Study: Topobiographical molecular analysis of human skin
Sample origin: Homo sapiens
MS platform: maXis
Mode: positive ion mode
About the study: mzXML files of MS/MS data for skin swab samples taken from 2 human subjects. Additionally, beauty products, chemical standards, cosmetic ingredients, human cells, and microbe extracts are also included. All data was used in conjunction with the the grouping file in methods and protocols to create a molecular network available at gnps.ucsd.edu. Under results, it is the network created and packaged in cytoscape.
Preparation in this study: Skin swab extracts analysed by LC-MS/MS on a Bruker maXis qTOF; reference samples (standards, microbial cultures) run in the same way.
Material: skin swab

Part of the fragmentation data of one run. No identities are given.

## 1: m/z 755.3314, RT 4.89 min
(195.1153,100)
(253.1594,89)
(455.2033,87)
(135.0758,80)
(169.1013,80)
(155.0912,78)
(575.2521,70)
(395.1818,69)
(337.1288,65)
(142.0798,61)
(174.0994,61)
(196.1221,59)
(279.1671,59)
(365.1318,57)
(614.2989,56)
(199.1243,52)
(227.1248,50)
(385.1282,50)
(151.0815,48)
(211.1436,48)
(233.0387,48)
(498.7824,48)
(515.2316,48)
(141.0684,46)
(149.0652,46)
(170.0995,46)
(513.2911,46)
(600.2844,46)

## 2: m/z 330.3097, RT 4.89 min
(149.0586,100)
(294.2797,69)
(105.0341,22)
(155.1110,16)
(235.0492,16)
(313.2964,14)
(150.0636,14)
(279.2299,14)
(252.9917,13)
(98.9853,12)
(312.2893,12)
(265.2206,11)
(106.0658,11)
(176.9930,11)
(264.2686,11)
(310.2422,10)
(130.1256,10)
(121.1022,9)
(230.2396,9)
(251.2093,9)
(295.2770,9)
(104.9630,9)
(194.9988,9)
(270.2737,9)
(306.8999,9)
(311.1955,9)
(123.0882,8)
(151.0791,8)

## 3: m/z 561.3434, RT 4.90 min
(543.3151,100)
(387.2358,77)
(213.1120,72)
(401.2175,56)
(227.1284,49)
(373.2217,43)
(525.3063,41)
(355.2118,38)
(245.1367,34)
(231.1204,31)
(544.3227,28)
(561.3375,28)
(369.2256,24)
(402.2233,20)
(415.2311,19)
(526.3078,18)
(356.2081,18)
(125.0955,16)
(374.2264,16)
(293.2153,15)
(261.1061,15)
(388.2408,14)
(111.0779,14)
(397.2294,14)
(559.3171,13)
(337.1055,13)
(157.0851,12)
(405.2487,12)

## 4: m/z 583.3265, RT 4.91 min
(581.3177,100)
(227.1210,40)
(569.2933,39)
(397.2397,29)
(280.6895,28)
(136.0522,27)
(186.0181,27)
(212.1003,27)
(293.1735,27)
(267.1680,26)
(137.0675,25)
(199.1160,25)
(228.1328,25)
(337.1801,25)
(347.1761,25)
(149.0891,24)
(245.1389,24)
(261.1100,24)
(277.0341,24)
(338.1104,24)
(368.1097,24)
(485.2263,24)
(123.0431,23)
(192.1198,23)
(235.0950,23)
(290.0939,23)
(410.1866,23)
(535.7939,23)

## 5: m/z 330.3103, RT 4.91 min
(149.0586,100)
(150.0649,14)
(105.0324,13)
(294.2788,13)
(130.0515,11)
(175.1074,7)
(251.2082,7)
(109.0982,7)
(193.0027,7)
(93.0702,7)
(98.9857,7)
(196.9968,7)
(278.2167,7)
(149.0139,6)
(203.1340,6)
(206.1089,6)
(149.0964,6)
(151.1525,6)
(295.2299,6)
(313.0468,6)
(129.0506,6)
(151.1207,6)
(172.1635,6)
(173.1485,6)
(178.0966,6)
(263.0837,6)
(264.2653,6)
(293.2143,6)

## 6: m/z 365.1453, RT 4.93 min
(348.2539,100)
(212.1272,47)
(107.0872,29)
(250.1254,25)
(164.0746,23)
(115.0748,22)
(243.1252,22)
(281.1561,22)
(206.1175,21)
(285.1810,20)
(130.0486,19)
(147.0569,19)
(167.1449,19)
(212.1004,19)
(267.1562,19)
(274.0967,19)
(102.0583,18)
(106.0864,18)
(117.0712,18)
(142.0823,18)
(244.0987,18)
(245.1289,18)
(266.9256,18)
(325.1252,18)
(177.1638,17)
(322.1064,17)
(343.0615,17)
(132.1543,16)

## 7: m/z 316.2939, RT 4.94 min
(149.0594,100)
(298.2733,84)
(280.2635,74)
(299.2773,27)
(105.0344,17)
(281.2689,15)
(268.2634,14)
(109.1024,11)
(263.2362,10)
(171.1021,9)
(189.1140,9)
(262.2536,9)
(150.0657,8)
(233.2242,8)
(250.2513,8)
(254.2443,8)
(113.0575,8)
(130.0848,8)
(252.2727,7)
(245.2238,7)
(123.1159,6)
(111.1157,6)
(177.0960,6)
(234.1022,6)
(300.2845,6)
(95.0866,6)
(123.0793,6)
(233.9380,6)

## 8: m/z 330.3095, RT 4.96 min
(294.2784,100)
(149.0598,71)
(295.2817,25)
(264.2671,21)
(312.2877,17)
(211.2052,9)
(105.0338,8)
(265.2692,7)
(123.1191,7)
(276.2628,7)
(313.2922,6)
(277.2158,6)
(228.2289,5)
(292.2637,5)
(296.2820,5)
(311.1832,5)
(139.0696,4)
(259.2425,4)
(300.1524,4)
(125.0953,4)
(129.1296,4)
(131.0526,4)
(184.1381,4)
(209.0162,4)
(217.0367,4)
(228.1147,4)
(277.2501,4)
(171.1012,4)

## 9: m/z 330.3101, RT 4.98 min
(294.2790,100)
(149.0594,65)
(295.2821,34)
(312.2898,31)
(264.2678,26)
(265.2760,12)
(105.0328,11)
(150.0642,11)
(313.2927,10)
(171.1022,9)
(277.2086,7)
(109.0997,7)
(95.0854,6)
(195.0020,6)
(125.0971,6)
(211.2050,6)
(189.1140,5)
(228.2327,5)
(292.2632,5)
(124.0702,5)
(276.2743,5)
(277.2545,5)
(296.2852,5)
(262.2514,4)
(278.1072,4)
(174.9899,4)
(293.2100,4)
(275.2025,4)

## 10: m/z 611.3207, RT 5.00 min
(609.3326,100)
(245.1328,91)
(125.1002,82)
(515.3337,78)
(401.2122,76)
(369.1479,71)
(307.1891,67)
(573.2986,64)
(228.1357,62)
(350.2354,62)
(591.3306,62)
(214.1233,60)
(197.0090,58)
(279.1759,58)
(101.0605,56)
(293.1101,56)
(377.2135,56)
(91.0519,53)
(175.0793,53)
(375.3006,53)
(440.2086,53)
(93.0299,51)
(149.0930,51)
(363.1142,51)
(377.8857,51)
(403.2156,51)
(169.0808,49)
(211.0904,49)

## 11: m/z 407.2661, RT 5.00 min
(121.0396,100)
(389.2440,59)
(93.0452,37)
(368.1935,37)
(201.0988,36)
(143.1079,35)
(239.1567,33)
(119.0499,32)
(205.1167,32)
(232.1260,32)
(265.1451,32)
(227.0619,31)
(368.1477,31)
(253.2132,29)
(365.1405,29)
(405.2886,28)
(191.1070,27)
(253.1878,27)
(139.0766,26)
(189.1195,26)
(255.1404,26)
(274.0670,26)
(366.1096,26)
(366.1477,26)
(371.2174,26)
(386.2645,26)
(387.2968,26)
(139.0532,24)

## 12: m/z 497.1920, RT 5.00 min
(261.1114,100)
(314.1382,100)
(495.2605,54)
(115.0769,52)
(321.1970,52)
(123.0838,50)
(262.1299,48)
(443.2466,48)
(215.1749,46)
(467.7970,46)
(479.3370,46)
(165.0846,44)
(257.0781,44)
(297.1186,44)
(401.2082,44)
(481.3056,44)
(131.0845,42)
(146.0676,42)
(162.0941,42)
(323.2134,42)
(377.1672,42)
(183.1305,40)
(269.1063,40)
(280.2433,40)
(303.1186,40)
(395.2291,40)
(425.2946,40)
(291.1751,38)

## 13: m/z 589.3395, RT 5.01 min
(401.2157,100)
(227.1280,91)
(571.3126,83)
(415.2318,74)
(553.3032,67)
(383.2059,49)
(572.3140,41)
(397.2185,36)
(402.2157,34)
(213.1125,33)
(245.1372,30)
(125.0963,25)
(554.3015,24)
(416.2346,19)
(429.2408,16)
(231.1213,14)
(384.2083,14)
(535.2868,14)
(139.0738,13)
(261.1126,12)
(398.2288,12)
(569.3372,12)
(157.0878,12)
(124.0806,11)
(97.1033,11)
(153.0934,11)
(337.1026,10)
(587.3135,10)

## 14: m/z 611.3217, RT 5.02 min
(609.3144,100)
(337.1152,66)
(110.1088,60)
(338.2101,58)
(237.1020,48)
(252.1763,48)
(219.1389,46)
(269.0735,46)
(573.3314,46)
(593.3239,46)
(143.0864,44)
(159.1157,44)
(269.1746,44)
(286.1283,44)
(393.2353,44)
(425.2780,44)
(483.3051,44)
(595.3579,44)
(143.1078,42)
(188.0954,42)
(235.1772,42)
(249.0948,42)
(265.1394,42)
(292.0849,42)
(313.1767,42)
(358.9434,42)
(415.2068,42)
(452.3086,42)

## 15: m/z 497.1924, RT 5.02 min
(261.1059,100)
(473.2826,77)
(495.3062,74)
(277.1828,62)
(124.9969,60)
(259.0934,53)
(434.0811,53)
(367.1411,51)
(195.1130,47)
(385.1905,47)
(439.2701,47)
(447.2697,47)
(123.0771,45)
(207.9912,45)
(232.0956,45)
(235.1680,45)
(310.1966,45)
(341.2040,45)
(446.2905,45)
(245.1504,43)
(373.0697,43)
(465.2802,43)
(494.3067,43)
(111.1229,40)
(123.1169,40)
(147.0085,40)
(159.1182,40)
(197.0061,40)

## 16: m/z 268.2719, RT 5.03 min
(238.2509,100)
(250.2502,63)
(135.1168,58)
(265.1256,56)
(156.0409,47)
(251.0599,47)
(135.0867,46)
(198.1239,42)
(149.1012,41)
(235.2046,41)
(95.0504,39)
(111.1154,37)
(119.0868,37)
(209.0161,37)
(223.9953,37)
(252.2395,37)
(239.9177,36)
(251.1948,36)
(251.2546,36)
(150.9788,34)
(229.0644,34)
(131.0867,32)
(231.1394,32)
(233.1900,32)

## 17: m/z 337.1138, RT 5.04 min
(335.2185,100)
(335.1485,67)
(173.1300,63)
(137.0581,56)
(163.0801,52)
(179.0023,50)
(211.0359,50)
(263.1060,50)
(291.0732,50)
(192.0232,48)
(301.1761,48)
(319.1370,48)
(326.1545,48)
(159.1157,46)
(204.0956,46)
(293.1630,46)
(321.1897,46)
(119.0889,43)
(166.1284,43)
(203.1026,43)
(205.1251,43)
(243.1870,43)
(249.2046,43)
(272.0955,43)
(291.1987,43)
(319.2016,43)
(223.1035,41)

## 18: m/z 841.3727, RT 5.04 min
(314.1204,100)
(541.2405,100)
(221.1318,98)
(131.0852,88)
(339.1954,81)
(838.3755,81)
(279.1728,79)
(365.2805,67)
(481.2182,64)
(215.1018,62)
(267.1105,62)
(782.4069,62)
(204.0956,60)
(213.1671,60)
(284.0704,60)
(539.0521,60)
(661.3330,60)
(742.3789,60)
(101.0704,57)
(215.0144,57)
(257.1545,57)
(260.0287,57)
(327.1535,57)
(358.2769,57)
(375.0924,57)
(797.1635,57)
(107.0818,55)
(121.0628,55)

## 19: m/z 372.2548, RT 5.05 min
(356.2126,100)
(357.2159,23)
(340.1805,14)
(341.1889,7)
(328.1941,4)
(235.1233,4)
(329.1995,3)
(312.1606,3)
(236.1298,3)
(358.2188,3)
(327.1831,2)
(284.1406,2)
(268.1084,2)
(311.1545,2)

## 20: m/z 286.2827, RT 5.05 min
(268.2626,100)
(269.2667,26)
(238.2510,21)
(250.2526,9)
(197.1907,4)
(239.2544,4)
(270.2744,3)
(107.0909,3)
(207.0604,3)
(177.1638,2)
(138.0305,2)
(226.2264,2)
(94.0664,2)
(109.1034,2)
(123.1219,2)
(149.1376,2)
(169.1248,2)
(209.0823,2)
(243.1809,2)
(267.1529,2)
(240.2074,2)
(171.0800,2)
(200.0738,2)
(215.1807,2)
(233.1541,2)
(264.3234,2)

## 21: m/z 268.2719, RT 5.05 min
(150.0983,100)
(238.2524,100)
(251.1996,96)
(198.1520,93)
(113.0955,89)
(211.9440,86)
(107.0818,82)
(191.1125,82)
(207.2150,82)
(147.1171,79)
(169.0188,79)
(221.1568,79)
(239.2517,79)
(247.2282,79)
(250.1441,79)
(123.1160,75)
(141.1253,75)
(151.1439,75)
(201.1834,75)
(130.0530,71)
(197.1932,71)
(257.7959,71)
(135.1145,68)
(149.1352,68)
(160.9998,68)
(169.0911,68)
(190.9805,68)
(249.1451,68)

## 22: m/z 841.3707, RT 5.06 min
(221.1295,100)
(170.1052,69)
(481.2119,64)
(837.4102,60)
(661.2697,59)
(181.1009,54)
(207.1112,51)
(482.2469,51)
(128.0600,50)
(222.1336,49)
(167.0841,47)
(219.1125,46)
(390.1505,46)
(279.1773,43)
(183.1197,41)
(272.1481,41)
(129.0686,40)
(601.1129,40)
(153.0724,39)
(506.3284,39)
(658.6977,39)
(837.4897,39)
(105.0708,37)
(157.1083,37)
(168.0947,37)
(172.0539,37)
(421.2000,37)
(701.7528,37)

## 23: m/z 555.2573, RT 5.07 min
(495.2172,100)
(145.1041,98)
(537.3477,96)
(539.3616,87)
(337.1105,82)
(173.1334,80)
(95.0504,71)
(553.2949,67)
(107.0859,64)
(135.0105,62)
(358.1792,60)
(175.1424,58)
(125.0983,56)
(321.2361,56)
(118.0774,51)
(131.0881,51)
(174.1413,51)
(245.1322,51)
(365.1339,51)
(490.1260,51)
(187.1423,49)
(209.1570,49)
(211.1342,49)
(225.9995,49)
(227.1637,49)
(251.1230,49)
(252.1575,49)
(261.1109,49)

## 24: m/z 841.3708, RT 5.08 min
(279.1734,100)
(141.0683,74)
(117.0711,62)
(542.2468,62)
(541.2380,56)
(481.2178,54)
(839.4814,53)
(205.1022,50)
(838.3948,49)
(761.3546,47)
(601.2591,46)
(193.0953,41)
(584.6868,41)
(143.0802,40)
(171.0851,40)
(307.1681,40)
(353.2652,40)
(781.3097,40)
(838.4387,40)
(125.0970,38)
(197.1271,38)
(123.0794,37)
(159.1183,37)
(218.1100,37)
(237.1265,37)
(251.1198,37)
(155.0895,35)
(180.0974,35)

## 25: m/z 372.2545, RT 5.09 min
(356.2123,100)
(357.2153,27)
(340.1818,13)
(328.1920,8)
(341.1851,6)
(235.1229,5)
(284.1435,4)
(313.1721,4)
(327.1831,4)
(312.1614,3)
(269.1222,3)
(358.2171,3)
(208.1130,3)
(342.1921,3)
(268.1108,2)
(329.1972,2)

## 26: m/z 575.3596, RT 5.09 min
(387.2365,100)
(557.3337,84)
(227.1282,61)
(415.2312,49)
(539.3198,37)
(337.1045,35)
(369.2264,34)
(558.3381,28)
(125.0974,27)
(245.1354,16)
(559.3436,14)
(107.0859,14)
(246.1400,14)
(416.2383,13)
(540.3232,13)
(171.0969,12)
(388.2392,12)
(365.1345,11)
(228.1309,10)
(97.1001,9)
(261.1092,9)
(397.2174,9)
(370.2299,8)
(417.2460,8)
(338.1027,8)
(437.2600,7)
(262.1129,6)
(389.2372,6)

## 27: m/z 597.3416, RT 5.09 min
(595.3473,100)
(227.1228,53)
(563.3840,49)
(246.1383,46)
(121.1022,42)
(541.3258,42)
(409.9126,39)
(467.2422,39)
(559.3522,39)
(199.0261,36)
(229.0916,36)
(259.1159,36)
(107.0900,35)
(125.0959,33)
(227.0558,33)
(263.0739,33)
(397.2221,33)
(142.0869,32)
(220.0139,32)
(389.2359,32)
(479.6581,32)
(503.0409,32)
(140.1149,31)
(231.0828,31)
(420.6779,31)
(540.3364,31)
(181.0565,29)
(337.1105,29)

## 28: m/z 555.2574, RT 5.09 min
(173.1335,100)
(245.1329,69)
(145.1022,65)
(293.2131,62)
(553.3215,60)
(459.2316,54)
(95.0896,50)
(277.1795,50)
(172.9862,48)
(429.1657,48)
(109.0993,46)
(278.1536,46)
(139.0766,44)
(167.1011,44)
(205.1223,44)
(496.2103,44)
(199.1888,42)
(213.1149,42)
(214.0941,42)
(259.0871,42)
(261.1201,42)
(275.0420,42)
(328.1757,42)
(390.1426,42)
(458.7332,42)
(523.3538,42)
(131.0875,40)
(133.0884,40)

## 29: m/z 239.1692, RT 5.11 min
(163.0756,100)
(105.0333,27)
(164.0781,13)
(187.1505,11)
(131.0981,10)
(123.1169,9)
(165.0565,8)
(194.1285,8)
(186.1102,8)
(237.1052,8)
(215.0185,7)
(106.0361,7)
(167.9169,7)
(199.1163,7)
(228.0517,7)
(147.1123,6)
(203.1736,6)
(113.0659,6)
(118.9437,6)
(217.0748,6)
(231.9383,6)

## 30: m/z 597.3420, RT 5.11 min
(595.3358,100)
(107.0860,66)
(337.1119,41)
(119.0890,37)
(155.0937,37)
(177.1135,37)
(227.1799,37)
(287.1215,34)
(412.9294,33)
(580.5167,33)
(155.0393,32)
(440.2588,32)
(479.2012,32)
(163.0828,30)
(170.1036,30)
(213.0743,30)
(280.1768,30)
(289.1126,30)
(353.2931,30)
(355.0930,30)
(360.2292,30)
(475.7083,30)
(327.2005,29)
(341.2299,29)
(368.2164,29)
(401.2640,29)
(165.1229,27)
(223.1631,27)

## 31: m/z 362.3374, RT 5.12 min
(163.0753,100)
(105.0344,19)
(164.0765,12)
(97.0653,10)
(314.9034,10)
(268.0929,9)
(227.2147,9)
(105.0710,9)
(293.1053,9)
(259.1320,8)
(221.1331,8)
(329.2537,8)
(253.1214,8)
(277.0903,8)
(301.1329,8)
(321.6676,8)
(329.6687,8)
(345.2050,8)
(307.1961,7)
(317.1761,7)
(360.2443,7)
(223.1720,7)
(243.1073,7)
(329.1960,7)
(345.3336,7)
(280.2001,7)
(308.2320,7)
(341.2777,7)

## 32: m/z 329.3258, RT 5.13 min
(268.2639,100)
(149.0603,29)
(269.2666,18)
(105.0337,14)
(295.2268,8)
(277.2175,8)
(279.2281,6)
(125.0936,5)
(151.1182,5)
(173.0124,4)
(177.1664,4)
(145.0984,4)
(209.1140,4)
(107.0901,4)
(131.0845,4)
(196.1671,4)
(139.1095,4)
(140.1126,4)
(144.0824,4)
(294.1206,4)
(235.2078,4)
(264.0843,4)
(321.1614,4)
(181.1984,4)
(191.0026,4)
(194.1285,4)
(209.0680,4)
(297.2077,4)

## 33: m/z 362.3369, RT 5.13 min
(163.0739,100)
(105.0336,61)
(243.0972,18)
(164.0779,18)
(131.0344,11)
(204.1412,11)
(237.0134,11)
(253.1942,11)
(273.0213,11)
(229.1469,11)
(121.0629,10)
(345.2228,10)
(172.0644,10)
(209.1312,10)
(285.1171,10)
(345.3170,10)
(106.0372,9)
(319.1905,9)
(186.9357,9)
(322.0671,9)
(330.2406,9)
(329.2284,7)

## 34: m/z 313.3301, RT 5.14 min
(268.2652,100)
(149.0596,79)
(269.2634,34)
(294.2771,24)
(105.0354,21)
(279.2317,17)
(109.1017,13)
(267.2732,11)
(289.1363,11)
(310.6837,11)
(215.0933,11)
(296.9815,11)
(155.1086,10)
(259.2025,10)
(268.1125,10)
(212.2133,10)
(95.0582,10)
(95.1028,10)
(135.0845,10)
(213.0511,10)
(280.2700,10)
(150.0631,9)
(221.0918,9)
(249.2237,9)
(106.0414,9)
(113.1336,9)
(142.1297,9)
(155.0838,9)

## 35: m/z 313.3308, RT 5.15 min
(149.0592,100)
(268.2630,57)
(294.2820,37)
(105.0322,31)
(99.0420,23)
(269.2636,18)
(109.0619,17)
(234.2330,14)
(214.0739,12)
(150.0642,12)
(279.2327,12)
(276.2701,11)
(141.0983,10)
(259.1672,10)
(99.0835,10)
(123.0783,10)
(265.1937,10)
(109.1035,9)
(173.1144,9)
(211.0794,9)
(277.1730,9)
(107.0736,9)
(112.0829,9)
(249.0448,9)
(262.2491,9)
(270.2752,9)
(196.1142,8)
(219.1360,8)

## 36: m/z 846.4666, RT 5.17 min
(415.2105,100)
(437.1929,90)
(119.0852,39)
(416.2139,25)
(432.2358,18)
(135.0809,15)
(107.0858,11)
(281.1384,8)
(417.2133,7)
(433.2424,7)
(438.1955,6)
(842.3463,6)
(108.0923,4)
(843.3503,4)
(181.1013,4)
(120.0877,4)
(282.1459,4)
(437.0938,3)
(136.0797,3)
(309.0947,3)
(418.2226,3)
(435.2753,3)
(111.0497,3)
(415.3395,3)
(565.7281,3)
(579.7503,3)
(277.1498,3)
(105.0710,2)

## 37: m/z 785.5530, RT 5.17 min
(268.2641,100)
(371.3249,56)
(437.1986,22)
(119.0825,17)
(372.3293,17)
(269.2670,16)
(438.2055,14)
(143.1082,13)
(328.1217,13)
(106.0884,12)
(133.0609,12)
(209.0938,11)
(338.1810,11)
(680.4333,11)
(309.1995,10)
(513.3181,10)
(634.8075,10)
(692.9164,10)
(109.1014,10)
(153.0921,10)
(171.1137,10)
(215.1398,10)
(608.4028,10)
(783.3307,10)
(131.0890,10)
(160.1155,10)
(169.0498,10)
(202.0783,10)

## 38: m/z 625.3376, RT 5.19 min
(337.1021,100)
(338.1074,55)
(227.1324,22)
(416.2339,17)
(587.3357,16)
(340.0703,14)
(310.2369,14)
(335.2153,14)
(337.2379,12)
(125.0966,12)
(441.2521,12)
(231.0942,11)
(211.0960,10)
(338.2413,10)
(443.2507,10)
(623.3138,10)
(141.0508,9)
(189.0401,9)
(109.0990,9)
(609.3644,9)
(95.0853,9)
(105.0661,9)
(168.0663,9)
(239.1577,9)
(622.3220,9)
(181.1234,8)
(207.0919,8)
(274.1196,8)

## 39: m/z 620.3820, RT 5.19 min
(415.2308,100)
(227.1274,95)
(585.3277,77)
(567.3176,76)
(397.2245,51)
(337.1045,47)
(586.3285,41)
(125.0981,31)
(310.2307,30)
(416.2368,30)
(228.1303,20)
(603.3405,17)
(154.0925,17)
(568.3194,16)
(189.1116,14)
(398.2216,14)
(605.3472,14)
(171.1019,13)
(381.1314,13)
(569.3326,13)
(335.2177,12)
(365.1333,12)
(97.1033,11)
(283.1129,10)
(347.1760,10)
(109.0993,9)
(417.2366,9)
(208.1232,9)

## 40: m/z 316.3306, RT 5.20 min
(149.0592,100)
(105.0346,33)
(106.0876,31)
(150.0603,28)
(269.2713,24)
(107.0387,15)
(303.0909,15)
(245.2253,14)
(229.1127,13)
(107.0880,12)
(125.1037,12)
(171.1034,12)
(297.1254,12)
(121.1044,12)
(207.0805,11)
(283.1866,11)
(299.2094,11)
(229.1579,11)
(261.2262,11)
(173.1196,10)
(249.1891,10)
(282.2806,10)
(300.1938,10)
(314.3294,10)
(279.1095,8)
(314.0829,7)

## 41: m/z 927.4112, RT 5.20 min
(923.0052,100)
(924.0150,61)
(365.2056,50)
(305.1908,40)
(119.0884,39)
(507.2392,39)
(787.3666,37)
(193.0966,35)
(329.2789,32)
(567.2587,31)
(925.0082,31)
(141.0689,30)
(611.2949,30)
(791.0027,30)
(677.9670,29)
(678.9843,29)
(628.2762,28)
(847.4059,28)
(627.2742,26)
(169.1018,25)
(910.5125,25)
(232.1291,24)
(325.9357,24)
(371.3247,24)
(448.2081,24)
(463.2113,24)
(159.0857,23)
(197.0927,23)

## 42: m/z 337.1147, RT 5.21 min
(335.2202,100)
(154.1246,12)
(312.6775,12)
(301.0935,11)
(223.1363,11)
(179.1009,10)
(275.1378,10)
(107.0901,9)
(140.1173,9)
(222.1188,9)
(243.1003,9)
(119.0847,9)
(151.1060,9)
(167.1072,9)
(185.1486,9)
(190.8322,9)
(229.1037,9)
(318.2002,9)
(207.1434,8)
(233.1541,8)
(234.9944,8)
(309.1017,8)
(319.1869,8)

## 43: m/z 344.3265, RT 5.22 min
(308.2952,100)
(163.0755,24)
(309.2977,21)
(326.3053,11)
(278.2841,10)
(105.0334,7)
(225.2229,7)
(279.2860,6)
(327.3065,4)
(291.2701,4)
(164.0779,4)
(310.2995,3)
(242.2488,3)
(276.2669,3)
(95.0859,2)

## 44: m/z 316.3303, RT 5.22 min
(149.0593,100)
(105.0327,54)
(281.2108,22)
(314.3274,21)
(282.2171,14)
(106.0351,14)
(207.1062,13)
(150.0228,12)
(167.1602,12)
(178.0965,12)
(279.2355,11)
(91.0556,11)
(147.1099,11)
(163.0755,11)
(141.1335,11)
(107.0818,10)
(177.0870,10)
(254.1124,10)
(298.1921,10)
(106.0890,10)
(306.0610,10)
(94.0721,9)
(153.0946,9)
(263.2389,9)
(301.2108,9)
(313.7506,9)
(113.0976,9)
(124.1139,9)

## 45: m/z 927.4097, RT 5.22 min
(923.0219,100)
(924.0175,81)
(507.2333,51)
(145.0984,45)
(167.0876,42)
(207.1180,42)
(627.2752,39)
(747.3141,39)
(567.2549,39)
(247.1478,38)
(287.1878,38)
(344.3165,35)
(365.2101,35)
(193.1004,31)
(566.9583,31)
(117.0684,30)
(687.3016,30)
(159.1175,28)
(229.1217,27)
(131.0836,26)
(157.0998,26)
(195.1172,26)
(786.3519,26)
(341.9317,23)
(426.2340,23)
(448.2249,23)
(688.2858,23)
(308.2934,23)

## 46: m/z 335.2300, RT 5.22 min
(149.0567,100)
(165.1254,81)
(137.0954,70)
(294.1750,70)
(311.1534,70)
(301.1141,68)
(332.1207,68)
(105.0343,65)
(129.1047,65)
(270.2359,65)
(150.0634,59)
(197.0090,59)
(237.1266,59)
(279.1028,59)
(280.2245,59)
(295.0999,59)
(153.0921,54)
(205.1252,54)
(333.1942,54)
(111.1209,51)
(132.0674,51)
(227.1697,51)
(300.1592,51)
(317.1653,51)
(317.2185,51)
(332.2693,51)

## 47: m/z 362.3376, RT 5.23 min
(163.0756,100)
(105.0329,91)
(342.3002,52)
(344.3150,52)
(106.0375,28)
(343.3023,23)
(165.0794,18)
(360.3147,18)
(360.2572,14)
(189.1850,13)
(324.2981,13)
(278.0807,12)
(151.0791,11)
(155.1457,11)
(270.2849,11)
(323.2169,11)
(190.0612,11)
(229.1067,11)
(232.0806,11)
(264.2684,11)
(102.0563,10)
(149.1303,10)
(164.0772,10)
(315.0550,10)
(342.3362,10)
(145.0624,10)
(169.1196,10)
(314.9033,10)

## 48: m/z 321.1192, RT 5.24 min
(185.0955,100)
(128.0541,69)
(179.9987,67)
(260.0673,67)
(157.0659,64)
(215.1836,64)
(315.1502,64)
(319.1831,64)
(105.0343,61)
(152.1145,61)
(156.8517,61)
(201.1241,61)
(278.1403,61)
(101.0585,58)
(161.0982,58)
(190.9310,58)
(247.1344,58)
(118.0433,56)
(137.0186,56)
(177.1320,56)
(193.0993,56)
(225.1455,56)
(301.1866,56)
(103.0570,53)
(293.0882,53)
(176.0883,50)
(313.0917,47)

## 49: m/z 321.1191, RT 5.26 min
(105.0690,100)
(149.1328,95)
(319.1907,79)
(221.2307,60)
(167.0986,57)
(261.1844,57)
(306.1725,57)
(125.0971,50)
(161.0856,50)
(262.1235,50)
(123.0199,48)
(206.0803,48)
(249.2236,48)
(250.1788,48)
(281.9500,45)
(312.1574,45)
(243.1034,43)

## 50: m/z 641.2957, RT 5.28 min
(143.0830,100)
(293.2177,79)
(199.1489,66)
(331.1855,59)
(163.1132,55)
(260.1749,55)
(581.2592,55)
(319.1549,54)
(627.3506,54)
(129.0698,52)
(638.3214,52)
(333.2086,50)
(365.1310,50)
(281.1027,48)
(599.5880,46)
(157.0966,45)
(335.2296,45)
(131.0822,43)
(172.1217,43)
(327.1860,43)
(329.6975,43)
(460.1653,43)
(119.0813,41)
(145.0986,41)
(185.0836,41)
(200.1565,41)
(265.0156,41)
(375.1234,41)

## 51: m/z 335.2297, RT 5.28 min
(333.2006,100)
(150.0619,92)
(149.0587,40)
(137.0954,29)
(255.1753,28)
(181.0646,27)
(127.0818,26)
(229.0224,26)
(294.2399,26)
(314.6740,26)
(325.0676,26)
(195.0969,24)
(209.0564,24)
(226.1191,24)
(309.1401,24)
(277.2044,23)
(295.0522,23)
(235.0736,22)
(304.0712,22)
(105.0349,21)
(151.0620,21)
(270.2752,21)
(280.2300,21)
(310.0497,21)
(106.0362,20)
(143.0651,20)
(147.1123,20)
(189.1249,20)
